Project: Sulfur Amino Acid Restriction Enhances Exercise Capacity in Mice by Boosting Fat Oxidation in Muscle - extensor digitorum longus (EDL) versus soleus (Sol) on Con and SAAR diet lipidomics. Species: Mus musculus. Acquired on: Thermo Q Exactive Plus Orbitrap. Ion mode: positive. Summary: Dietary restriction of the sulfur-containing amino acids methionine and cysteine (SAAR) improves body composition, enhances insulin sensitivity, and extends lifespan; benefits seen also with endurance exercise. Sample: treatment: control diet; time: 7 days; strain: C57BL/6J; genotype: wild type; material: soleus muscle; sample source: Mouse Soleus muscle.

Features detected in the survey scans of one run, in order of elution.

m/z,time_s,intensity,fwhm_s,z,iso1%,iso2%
251.237,460,4.7e5,10,-,-,-
510.415,460,2.4e5,73,-,-,-
442.258,461,2.1e6,10,1,33,-
371.326,461,1.8e6,10,1,22,-
269.211,461,1.1e6,14,1,20,-
810.556,461,6.9e5,10,1,48,-
339.192,461,5.0e5,22,-,-,-
707.282,461,4.1e5,7,-,-,-
381.109,461,3.7e5,7,-,-,-
366.336,461,3.7e5,8,-,-,-
268.263,461,3.3e5,10,-,-,-
410.362,461,3.3e5,14,-,-,-
388.211,462,1.8e6,10,1,20,-
498.400,462,1.3e6,13,1,23,24
440.358,462,1.0e6,22,1,22,-
343.153,462,4.9e5,8,-,-,-
416.243,462,4.5e5,7,-,-,-
468.308,462,3.4e5,8,-,-,-
674.504,462,3.3e5,11,-,-,-
311.200,462,3.1e5,17,-,-,-
430.258,462,2.7e5,7,-,-,-
532.384,464,2.5e6,10,1,26,-
766.530,464,1.1e6,11,1,37,-
319.262,464,5.2e5,24,-,-,-
257.190,464,4.5e5,20,-,-,-
264.135,464,3.5e5,8,-,-,-
490.352,464,3.3e5,8,-,-,-
360.216,465,8.3e5,8,-,-,-
270.315,465,7.5e5,10,-,-,-
336.253,465,5.0e5,11,-,-,-
360.237,465,5.0e5,10,-,-,-
630.478,465,4.5e5,10,-,-,-
299.141,465,2.5e5,6,-,-,-
302.268,465,2.4e5,11,-,-,-
302.219,467,8.6e5,35,-,-,-
396.331,467,6.5e5,11,-,-,-
493.313,467,2.9e5,8,-,-,-
526.316,468,2.8e6,10,1,33,-
488.358,468,2.0e6,10,1,27,-
651.365,468,1.6e6,7,1,38,-
629.383,468,1.5e6,7,1,51,-
442.352,468,1.5e6,13,1,27,-
722.504,468,1.4e6,11,1,42,-
352.248,468,1.2e6,11,1,19,-
384.346,468,9.4e5,13,1,22,-
369.203,468,8.3e5,10,-,-,-
546.285,468,7.9e5,13,1,41,-
531.271,468,7.5e5,10,1,29,-
414.299,468,6.0e5,8,-,-,-
376.232,468,5.8e5,8,-,-,-
363.206,468,4.9e5,10,-,-,-
360.253,468,4.7e5,8,-,-,-
343.190,468,4.6e5,11,-,-,-
359.159,468,4.3e5,8,-,-,-
407.315,468,4.0e5,15,-,-,-
250.188,468,3.6e5,8,-,-,-
551.240,468,3.1e5,11,-,-,-
458.383,468,2.9e5,45,-,-,-
327.289,468,2.8e5,14,-,-,-
673.406,468,2.5e5,6,-,-,-
321.278,469,2.9e6,10,1,22,-
426.393,469,1.3e6,10,1,31,-
309.159,469,1.2e6,11,1,19,-
412.378,469,1.0e6,10,1,25,-
341.208,469,9.1e5,18,1,22,-
361.270,469,7.7e5,10,-,-,-
341.352,469,5.8e5,11,-,-,-
586.452,469,5.6e5,10,-,-,-
402.357,469,5.3e5,11,-,-,-
341.304,469,4.4e5,10,-,-,-
383.315,469,3.8e5,15,-,-,-
375.252,469,3.8e5,11,-,-,-
296.222,469,3.0e5,6,-,-,-
418.331,469,2.9e5,45,-,-,-
272.209,469,2.9e5,78,-,-,-
405.297,469,2.8e5,46,-,-,-
308.151,471,9.9e5,8,1,21,-
438.393,471,6.9e5,11,1,27,-
497.317,471,6.8e5,17,1,31,41
440.409,471,4.5e5,13,-,-,-
359.257,471,3.8e5,14,-,-,-
526.410,471,3.6e5,66,-,-,-
372.346,471,3.1e5,17,-,-,-
251.154,471,3.0e5,7,-,-,-
398.362,471,2.6e5,31,-,-,-
472.340,472,2.5e6,8,1,23,-
678.478,472,1.9e6,11,1,42,-
313.216,472,1.9e6,10,1,21,-
448.341,472,1.7e6,8,1,28,-
444.331,472,1.3e6,13,1,25,-
297.082,472,8.9e5,8,-,-,-
275.200,472,7.2e5,55,-,-,-
421.232,472,6.3e5,8,-,-,-
251.179,472,6.1e5,10,-,-,-
360.362,472,6.1e5,8,-,-,-
335.278,472,5.9e5,11,-,-,-
498.355,472,5.2e5,8,-,-,-
342.336,472,4.4e5,11,-,-,-
371.100,472,4.1e5,8,-,-,-
334.191,472,4.0e5,8,-,-,-
486.378,472,3.8e5,95,-,-,-
514.410,472,3.8e5,66,-,-,-
299.061,472,3.4e5,8,-,-,-
351.192,472,3.0e5,7,-,-,-
776.572,472,2.9e5,13,-,-,-
449.287,472,2.8e5,14,-,-,-
281.051,472,2.5e5,7,-,-,-
486.355,474,2.2e6,8,1,24,-
494.324,474,1.7e6,10,1,28,-
374.289,474,9.9e5,14,-,-,-
500.370,474,7.8e5,8,1,28,-
542.426,474,6.7e5,10,1,28,28
348.237,474,6.2e5,10,-,-,-
359.211,474,3.5e5,7,-,-,-
528.425,474,3.1e5,100,-,-,-
516.366,474,2.4e5,7,-,-,-
634.452,475,2.1e6,11,1,36,-
512.300,475,1.8e6,14,1,33,-
460.326,475,1.5e6,10,1,23,-
434.310,475,8.5e5,8,-,-,-
406.279,476,1.4e6,8,-,-,-
259.154,476,1.3e6,8,1,15,-
647.261,476,1.2e6,7,1,46,-
351.099,476,7.6e5,8,-,-,-
448.326,476,6.9e5,8,-,-,-
517.255,476,6.6e5,14,1,29,-
695.339,476,6.2e5,6,-,-,-
273.184,476,5.7e5,22,-,-,-
732.546,476,5.5e5,11,1,42,-
510.451,476,3.2e5,17,-,-,-
399.177,476,3.1e5,20,-,-,-
421.330,476,2.8e5,38,-,-,-
327.158,476,2.5e5,8,-,-,-
378.248,476,2.5e5,6,-,-,-
316.284,478,1.1e6,10,1,18,-
313.273,478,1.0e6,31,1,21,-
409.330,478,7.9e5,14,1,27,-
259.169,478,7.3e5,15,-,-,-
400.305,478,6.4e5,11,-,-,-
423.346,478,5.2e5,13,-,-,-
395.315,478,5.0e5,46,-,-,-
411.346,478,3.7e5,13,-,-,-
291.252,478,3.2e5,7,-,-,-
369.299,478,2.7e5,20,-,-,-
612.467,478,2.4e5,8,-,-,-
590.426,479,2.3e6,11,1,35,-
639.365,479,2.0e6,7,1,37,-
687.443,479,5.8e5,7,1,45,-
642.342,479,5.3e5,11,1,44,-
380.258,479,4.6e5,10,-,-,-
405.260,479,2.7e5,7,-,-,-
383.278,479,2.7e5,25,-,-,-
613.276,479,2.7e5,8,-,-,-
631.469,481,2.3e6,7,1,50,-
688.519,481,7.0e5,11,1,39,-
343.203,481,5.7e5,10,-,-,-
605.381,481,4.8e5,7,1,49,-
482.324,481,2.8e5,6,-,-,-
619.438,481,2.7e5,8,-,-,-
397.330,482,2.5e6,10,1,23,-
301.141,482,1.9e6,11,1,20,-
590.321,482,8.7e5,10,1,30,-
414.357,482,8.5e5,15,1,30,-
496.435,482,6.7e5,15,1,29,-
368.351,482,6.1e5,11,-,-,-
454.373,482,6.0e5,10,-,-,-
419.312,482,5.6e5,13,1,27,-
354.263,482,4.4e5,13,-,-,-
422.324,482,3.7e5,10,-,-,-
644.493,483,1.0e6,10,1,33,-
353.304,483,6.0e5,21,-,-,-
574.316,483,5.6e5,10,1,38,-
318.206,483,4.5e5,11,-,-,-
546.399,485,2.2e6,11,1,30,-
320.229,485,2.0e6,10,-,-,-
293.208,485,1.1e6,42,-,-,-
356.279,485,8.7e5,8,-,-,-
351.325,485,6.3e5,10,1,27,-
474.357,485,6.0e5,11,1,31,-
365.304,485,6.0e5,43,1,22,-
333.314,485,4.8e5,11,-,-,-
361.234,485,3.6e5,8,-,-,-
258.242,485,3.1e5,8,-,-,-
391.319,485,2.9e5,20,-,-,-
356.352,485,2.5e5,6,-,-,-
341.304,486,2.4e6,10,-,-,-
357.347,486,1.2e6,10,1,24,-
316.226,486,2.8e5,10,-,-,-
934.528,486,2.8e5,41,-,-,-
255.210,488,1.7e6,13,-,-,-
600.467,488,1.5e6,13,1,33,-
253.216,488,7.0e5,41,-,-,-
450.357,488,6.2e5,13,1,30,-
296.294,488,5.2e5,8,-,-,-
410.347,488,5.0e5,11,-,-,-
478.292,488,4.9e5,13,-,-,-
390.336,488,4.6e5,15,-,-,-
702.399,488,4.5e5,11,1,43,-
636.386,488,4.0e5,14,1,38,-
484.399,488,3.9e5,83,-,-,-
